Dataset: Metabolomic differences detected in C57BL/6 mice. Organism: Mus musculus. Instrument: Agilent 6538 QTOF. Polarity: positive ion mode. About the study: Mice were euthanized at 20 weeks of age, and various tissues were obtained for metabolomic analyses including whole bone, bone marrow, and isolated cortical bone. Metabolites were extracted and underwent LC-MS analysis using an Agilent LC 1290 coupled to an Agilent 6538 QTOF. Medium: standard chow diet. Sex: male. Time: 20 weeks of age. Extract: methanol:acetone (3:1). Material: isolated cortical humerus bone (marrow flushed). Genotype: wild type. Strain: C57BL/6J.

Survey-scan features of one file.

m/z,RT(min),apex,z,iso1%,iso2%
527.871,4.34,2.3e3,-,-,-
689.855,4.34,2.3e3,-,-,-
605.892,4.34,2.2e3,-,-,-
742.847,4.34,2.2e3,-,-,-
474.874,4.34,2.2e3,-,-,-
705.822,4.34,2.1e3,-,-,-
414.004,4.34,2.0e3,-,-,-
555.232,4.34,1.9e3,-,-,-
728.875,4.34,1.7e3,-,-,-
1042.792,4.34,1.6e3,-,-,-
915.854,4.34,1.6e3,-,-,-
879.830,4.34,1.6e3,-,-,-
870.960,4.34,1.6e3,-,-,-
864.847,4.34,1.5e3,-,-,-
974.816,4.34,1.5e3,-,-,-
895.797,4.34,1.4e3,-,-,-
1005.769,4.34,1.4e3,1,91,-
973.819,4.34,1.4e3,-,-,-
963.795,4.34,1.4e3,-,-,-
1016.793,4.34,1.4e3,-,-,-
894.798,4.34,1.4e3,-,-,-
633.893,4.34,1.3e3,-,-,-
880.820,4.34,1.2e3,-,-,-
1022.738,4.34,1.2e3,-,-,-
366.896,4.36,8.8e3,-,-,-
362.189,4.36,8.0e3,-,-,-
563.903,4.36,7.6e3,-,-,-
552.883,4.36,3.8e3,-,-,-
726.877,4.36,3.7e3,-,-,-
778.885,4.36,3.0e3,-,-,-
794.865,4.36,2.8e3,-,-,-
536.914,4.36,2.6e3,-,-,-
873.868,4.36,2.5e3,-,-,-
581.883,4.36,2.4e3,-,-,-
889.846,4.36,2.3e3,-,-,-
595.858,4.36,2.2e3,-,-,-
931.829,4.36,2.0e3,-,-,-
127.024,4.36,1.9e3,-,-,-
862.848,4.36,1.8e3,-,-,-
905.829,4.36,1.7e3,-,-,-
678.828,4.36,1.7e3,-,-,-
1301.742,4.36,1.7e3,-,-,-
1099.869,4.36,1.7e3,-,-,-
759.834,4.36,1.6e3,-,-,-
998.827,4.36,1.6e3,-,-,-
464.975,4.36,1.6e3,-,-,-
854.816,4.36,1.5e3,-,-,-
768.853,4.36,1.5e3,-,-,-
1041.795,4.36,1.5e3,-,-,-
1044.788,4.36,1.1e3,-,-,-
662.366,4.38,5.8e3,2,76,-
631.890,4.38,4.9e3,-,-,-
432.882,4.38,4.9e3,-,-,-
647.865,4.38,4.3e3,-,-,-
724.459,4.38,3.5e3,-,-,-
168.151,4.38,3.3e3,-,-,-
418.908,4.38,3.0e3,-,-,-
659.889,4.38,3.0e3,-,-,-
717.857,4.38,2.8e3,-,-,-
663.843,4.38,2.7e3,-,-,-
696.429,4.38,2.6e3,-,-,-
694.934,4.38,2.5e3,-,-,-
362.685,4.38,2.4e3,-,-,-
570.853,4.38,1.9e3,-,-,-
868.802,4.38,1.9e3,1,77,-
683.912,4.38,1.9e3,-,-,-
757.841,4.38,1.9e3,-,-,-
783.843,4.38,1.8e3,-,-,-
785.344,4.38,1.8e3,-,-,-
628.816,4.38,1.8e3,-,-,-
878.816,4.38,1.7e3,-,-,-
867.804,4.38,1.5e3,-,-,-
846.875,4.38,1.4e3,-,-,-
484.899,4.41,4.5e3,-,-,-
699.875,4.41,4.0e3,-,-,-
116.102,4.41,3.9e3,-,-,-
715.855,4.41,3.9e3,-,-,-
620.870,4.41,3.3e3,-,-,-
568.861,4.41,3.1e3,-,-,-
405.892,4.41,3.1e3,-,-,-
565.903,4.41,2.5e3,-,-,-
731.826,4.41,2.4e3,-,-,-
720.804,4.41,2.1e3,-,-,-
378.160,4.41,2.0e3,-,-,-
208.147,4.41,1.9e3,-,-,-
365.898,4.41,1.8e3,-,-,-
851.833,4.41,1.7e3,-,-,-
941.859,4.41,1.6e3,-,-,-
1032.771,4.41,1.6e3,-,-,-
321.928,4.43,7.1e3,-,-,-
285.888,4.43,6.7e3,-,-,-
636.847,4.43,4.7e3,-,-,-
500.874,4.43,3.8e3,-,-,-
468.928,4.43,3.5e3,-,-,-
652.823,4.43,2.9e3,-,-,-
557.833,4.43,2.8e3,-,-,-
190.908,4.43,2.6e3,-,-,-
541.866,4.43,2.3e3,-,-,-
355.876,4.43,1.9e3,-,-,-
946.809,4.43,1.9e3,-,-,-
935.789,4.43,1.6e3,-,-,-
925.767,4.43,1.6e3,-,-,-
1025.811,4.43,1.4e3,-,-,-
353.877,4.45,7.0e3,-,-,-
269.917,4.45,5.5e3,-,-,-
757.353,4.45,5.3e3,-,-,-
489.852,4.45,2.6e3,-,-,-
421.867,4.45,2.6e3,-,-,-
124.920,4.45,2.5e3,-,-,-
339.900,4.45,2.3e3,-,-,-
660.380,4.45,2.1e3,-,-,-
205.925,4.45,1.9e3,-,-,-
704.834,4.45,1.7e3,-,-,-
699.369,4.45,1.1e3,-,-,-
169.168,4.47,6.7e3,-,-,-
258.896,4.47,4.5e3,-,-,-
668.367,4.47,4.4e3,2,76,-
242.922,4.47,3.9e3,-,-,-
746.444,4.47,2.9e3,2,81,-
343.958,4.50,5.0e3,-,-,-
406.993,4.50,4.5e3,-,-,-
501.972,4.50,4.5e3,-,-,-
422.968,4.50,4.4e3,-,-,-
327.984,4.50,3.3e3,-,-,-
265.207,4.50,2.4e3,-,-,-
732.927,4.50,2.3e3,-,-,-
144.977,4.50,1.7e3,-,-,-
370.951,4.52,5.4e3,-,-,-
377.011,4.52,3.0e3,-,-,-
648.972,4.52,2.6e3,-,-,-
248.142,4.52,2.4e3,-,-,-
508.029,4.54,8.5e3,-,-,-
692.369,4.54,7.8e3,2,71,-
413.070,4.54,4.8e3,-,-,-
524.003,4.54,4.2e3,-,-,-
356.979,4.54,3.6e3,-,-,-
281.005,4.54,1.7e3,-,-,-
317.023,4.56,8.9e3,-,-,-
514.083,4.56,8.6e3,-,-,-
476.079,4.56,6.3e3,-,-,-
470.073,4.56,5.8e3,-,-,-
244.148,4.56,5.4e3,-,-,-
193.120,4.56,5.3e3,-,-,-
692.863,4.56,5.1e3,2,66,-
231.164,4.56,4.0e3,-,-,-
442.039,4.56,3.2e3,-,-,-
623.125,4.56,3.1e3,-,-,-
535.151,4.56,3.0e3,-,-,-
726.155,4.56,2.8e3,-,-,-
500.111,4.56,2.3e3,-,-,-
688.203,4.56,2.2e3,-,-,-
510.030,4.56,2.1e3,-,-,-
418.993,4.56,2.1e3,-,-,-
260.139,4.56,2.1e3,-,-,-
748.136,4.56,2.0e3,-,-,-
599.259,4.56,1.8e3,-,-,-
669.141,4.56,1.6e3,-,-,-
482.139,4.59,8.8e3,-,-,-
454.098,4.59,7.0e3,-,-,-
684.376,4.59,4.7e3,2,56,-
360.232,4.59,4.3e3,-,-,-
516.143,4.59,2.8e3,-,-,-
694.256,4.59,2.8e3,-,-,-
249.058,4.59,2.5e3,-,-,-
265.031,4.59,2.5e3,-,-,-
848.154,4.59,2.4e3,-,-,-
607.151,4.59,2.1e3,-,-,-
864.139,4.59,2.1e3,-,-,-
519.221,4.59,1.9e3,-,-,-
601.142,4.59,1.9e3,-,-,-
484.142,4.59,1.8e3,-,-,-
320.139,4.59,1.6e3,-,-,-
956.166,4.59,1.3e3,-,-,-
349.176,4.61,5.4e3,-,-,-
159.086,4.61,4.5e3,-,-,-
548.109,4.61,3.7e3,-,-,-
350.171,4.61,3.7e3,-,-,-
326.210,4.61,2.7e3,-,-,-
282.183,4.61,2.6e3,-,-,-
340.009,4.61,2.3e3,-,-,-
851.160,4.61,1.2e3,-,-,-
241.152,4.63,9.3e3,-,-,-
384.196,4.63,9.0e3,2,43,-
242.012,4.63,7.0e3,-,-,-
141.134,4.63,6.7e3,-,-,-
400.174,4.63,6.2e3,2,48,-
113.105,4.63,5.4e3,-,-,-
392.688,4.63,5.1e3,-,-,-
364.170,4.63,3.0e3,-,-,-
395.063,4.63,2.8e3,-,-,-
279.107,4.63,2.7e3,-,-,-
408.193,4.63,2.1e3,-,-,-
542.060,4.63,2.1e3,-,-,-
242.153,4.63,2.0e3,-,-,-
302.052,4.63,1.7e3,-,-,-
784.116,4.63,1.3e3,-,-,-
436.224,4.66,8.1e3,1,26,-
240.241,4.66,3.6e3,-,-,-
106.062,4.66,3.4e3,-,-,-
111.088,4.66,3.0e3,-,-,-
461.255,4.66,2.6e3,-,-,-
337.142,4.68,2.9e3,-,-,-
801.379,4.68,2.8e3,-,-,-
690.376,4.68,2.6e3,-,-,-
682.894,4.68,1.8e3,-,-,-
595.086,4.68,1.6e3,-,-,-
251.132,4.70,7.4e3,-,-,-
152.016,4.70,6.2e3,-,-,-
836.509,4.70,5.8e3,1,71,-
714.376,4.70,3.4e3,-,-,-
798.527,4.70,3.4e3,1,56,-
714.887,4.70,2.8e3,-,-,-
426.064,4.70,2.5e3,-,-,-
557.135,4.70,2.3e3,-,-,-
218.041,4.70,2.2e3,-,-,-
334.949,4.70,1.5e3,-,-,-
414.266,4.70,1.5e3,-,-,-
479.950,4.70,1.2e3,-,-,-
432.115,4.72,9.3e3,-,-,-
144.079,4.72,7.0e3,-,-,-
438.173,4.72,6.4e3,-,-,-
410.135,4.72,6.4e3,-,-,-
268.035,4.72,5.4e3,-,-,-
189.072,4.72,5.3e3,-,-,-
286.123,4.72,4.2e3,-,-,-
177.037,4.72,3.7e3,-,-,-
416.193,4.72,2.8e3,-,-,-
403.017,4.72,2.4e3,-,-,-
299.037,4.72,2.0e3,-,-,-
579.109,4.72,1.7e3,-,-,-
905.599,4.72,1.6e3,-,-,-
380.992,4.72,1.5e3,-,-,-
772.512,4.75,5.7e3,1,50,-
205.093,4.75,5.2e3,-,-,-
879.588,4.75,4.2e3,1,56,-
883.615,4.75,3.5e3,1,49,-
190.102,4.75,3.0e3,-,-,-
881.600,4.75,2.5e3,-,-,-
907.614,4.75,2.4e3,-,-,-
387.044,4.75,2.4e3,-,-,-
225.118,4.75,2.0e3,-,-,-
840.549,4.75,1.6e3,-,-,-
923.611,4.77,8.7e3,1,52,-
453.164,4.77,7.3e3,-,-,-
239.099,4.77,6.7e3,-,-,-
778.565,4.77,5.9e3,1,51,-
706.395,4.77,4.1e3,2,79,-
855.586,4.77,4.0e3,-,-,-
214.136,4.77,2.8e3,-,-,-
698.404,4.77,2.6e3,-,-,-
397.139,4.77,2.4e3,-,-,-
264.143,4.77,2.4e3,-,-,-
967.580,4.77,2.0e3,-,-,-
826.471,4.77,1.7e3,-,-,-
1098.640,4.77,1.6e3,-,-,-
746.501,4.79,7.8e3,-,-,-
810.492,4.79,5.4e3,1,55,-
899.613,4.79,3.9e3,1,41,-
921.595,4.79,3.5e3,1,55,-
895.581,4.79,3.1e3,1,69,-
828.482,4.79,3.1e3,-,-,-
831.497,4.79,3.1e3,1,73,-
464.278,4.79,2.7e3,-,-,-
919.581,4.79,2.4e3,-,-,-
811.492,4.79,2.3e3,-,-,-
480.247,4.79,2.2e3,-,-,-
834.487,4.79,2.1e3,-,-,-
396.966,4.79,1.9e3,-,-,-
943.576,4.79,1.5e3,-,-,-
830.505,4.81,5.9e3,-,-,-
367.050,4.81,4.1e3,-,-,-
441.119,4.81,2.7e3,-,-,-
808.483,4.81,2.7e3,-,-,-
238.046,4.81,2.5e3,-,-,-
852.484,4.81,2.4e3,1,56,-
222.128,4.81,2.3e3,-,-,-
800.542,4.81,2.2e3,-,-,-
289.172,4.81,2.1e3,-,-,-
917.564,4.81,1.8e3,-,-,-
210.048,4.84,8.5e3,-,-,-
812.513,4.84,8.2e3,1,45,-
762.492,4.84,7.6e3,1,45,-
149.055,4.84,7.1e3,-,-,-
802.472,4.84,5.3e3,1,41,-
109.063,4.84,4.1e3,-,-,-
217.103,4.84,3.5e3,-,-,-
247.135,4.84,3.0e3,-,-,-
780.575,4.84,2.8e3,1,57,-
641.287,4.84,2.0e3,-,-,-
117.052,4.84,1.8e3,-,-,-
704.908,4.84,1.7e3,-,-,-
696.420,4.84,1.6e3,-,-,-
933.484,4.84,1.5e3,-,-,-
961.517,4.84,1.4e3,-,-,-
977.501,4.84,1.3e3,-,-,-
937.516,4.84,1.2e3,-,-,-
700.519,4.86,9.2e3,1,38,-
728.547,4.86,8.5e3,1,45,-
754.561,4.86,7.4e3,1,35,-
702.536,4.86,7.1e3,-,-,-
414.698,4.86,6.1e3,2,66,-
266.068,4.86,4.9e3,-,-,-
291.151,4.86,4.7e3,-,-,-
168.030,4.86,4.6e3,-,-,-
395.222,4.86,3.7e3,-,-,-
807.416,4.86,3.2e3,-,-,-
722.504,4.86,3.1e3,1,69,-
370.235,4.86,2.7e3,-,-,-
213.119,4.86,2.7e3,-,-,-
205.063,4.86,2.4e3,-,-,-
721.542,4.86,1.9e3,-,-,-
245.127,4.86,1.6e3,-,-,-
935.499,4.86,1.5e3,-,-,-
461.255,4.86,1.3e3,-,-,-
379.209,4.86,1.1e3,-,-,-
270.060,4.88,6.5e3,-,-,-
784.476,4.88,6.0e3,-,-,-
378.200,4.88,4.9e3,-,-,-
316.980,4.88,4.7e3,-,-,-
129.098,4.88,4.6e3,-,-,-
194.020,4.88,3.8e3,-,-,-
422.189,4.88,3.8e3,-,-,-
275.153,4.88,3.5e3,-,-,-
198.125,4.88,3.2e3,-,-,-
283.066,4.88,2.9e3,-,-,-
441.323,4.88,2.6e3,-,-,-
365.100,4.88,2.3e3,-,-,-
110.067,4.88,2.3e3,-,-,-
210.154,4.88,2.0e3,-,-,-
181.128,4.88,1.7e3,-,-,-
840.532,4.88,1.6e3,-,-,-
294.997,4.88,1.4e3,-,-,-
585.369,4.91,6.1e3,1,40,-
738.493,4.91,4.5e3,-,-,-
730.566,4.91,4.4e3,1,30,-
599.378,4.91,4.3e3,1,42,-
356.223,4.91,3.5e3,-,-,-
225.087,4.91,3.4e3,-,-,-
233.146,4.91,2.4e3,-,-,-
277.135,4.91,2.4e3,-,-,-
244.072,4.91,2.2e3,-,-,-
238.186,4.91,2.0e3,-,-,-
470.292,4.91,1.6e3,-,-,-
736.396,4.91,1.5e3,-,-,-
718.528,4.93,5.9e3,1,54,-
143.078,4.93,5.8e3,-,-,-
153.086,4.93,4.7e3,-,-,-
507.990,4.93,4.7e3,-,-,-
728.406,4.93,3.8e3,2,74,-
126.124,4.93,3.4e3,-,-,-
240.241,4.93,3.4e3,-,-,-
699.010,4.93,2.8e3,-,-,-
112.891,4.93,2.7e3,-,-,-
271.960,4.93,2.6e3,-,-,-
704.547,4.93,2.4e3,-,-,-
460.262,4.93,2.3e3,-,-,-
216.094,4.93,2.3e3,-,-,-
539.941,4.93,2.0e3,-,-,-
186.190,4.93,1.9e3,-,-,-
326.028,4.93,1.8e3,-,-,-
670.959,4.93,1.6e3,-,-,-
822.516,4.93,1.5e3,-,-,-
824.532,4.93,1.4e3,-,-,-
362.996,4.93,1.3e3,-,-,-
422.103,4.95,7.9e3,1,21,-
486.011,4.95,4.0e3,-,-,-
720.421,4.95,2.9e3,-,-,-
523.971,4.95,2.8e3,-,-,-
583.957,4.95,2.7e3,-,-,-
501.068,4.95,2.4e3,-,-,-
804.493,4.95,2.1e3,-,-,-
243.090,4.95,1.9e3,-,-,-
478.952,4.95,1.8e3,-,-,-
363.984,4.95,1.8e3,-,-,-
231.974,4.95,1.8e3,-,-,-
501.980,4.95,1.8e3,-,-,-
517.036,4.95,1.4e3,-,-,-
884.010,4.95,1.3e3,-,-,-
861.980,4.95,1.1e3,-,-,-
530.030,4.97,7.2e3,1,21,-
521.323,4.97,5.3e3,1,44,46
546.002,4.97,4.8e3,-,-,-
347.287,4.97,4.6e3,-,-,-
105.107,4.97,4.4e3,-,-,-
436.965,4.97,4.3e3,-,-,-
523.963,4.97,3.9e3,-,-,-
156.135,4.97,3.5e3,-,-,-
407.224,4.97,3.4e3,-,-,-
465.342,4.97,1.9e3,-,-,-
501.988,4.97,1.7e3,-,-,-
730.952,4.97,1.6e3,-,-,-
361.997,4.97,1.6e3,-,-,-
508.303,4.97,1.3e3,-,-,-
552.016,5.00,8.6e3,-,-,-
128.140,5.00,7.5e3,-,-,-
521.331,5.00,5.8e3,1,41,42
590.023,5.00,5.5e3,-,-,-
787.050,5.00,4.2e3,1,37,-
307.254,5.00,4.1e3,-,-,-
214.222,5.00,3.7e3,-,-,-
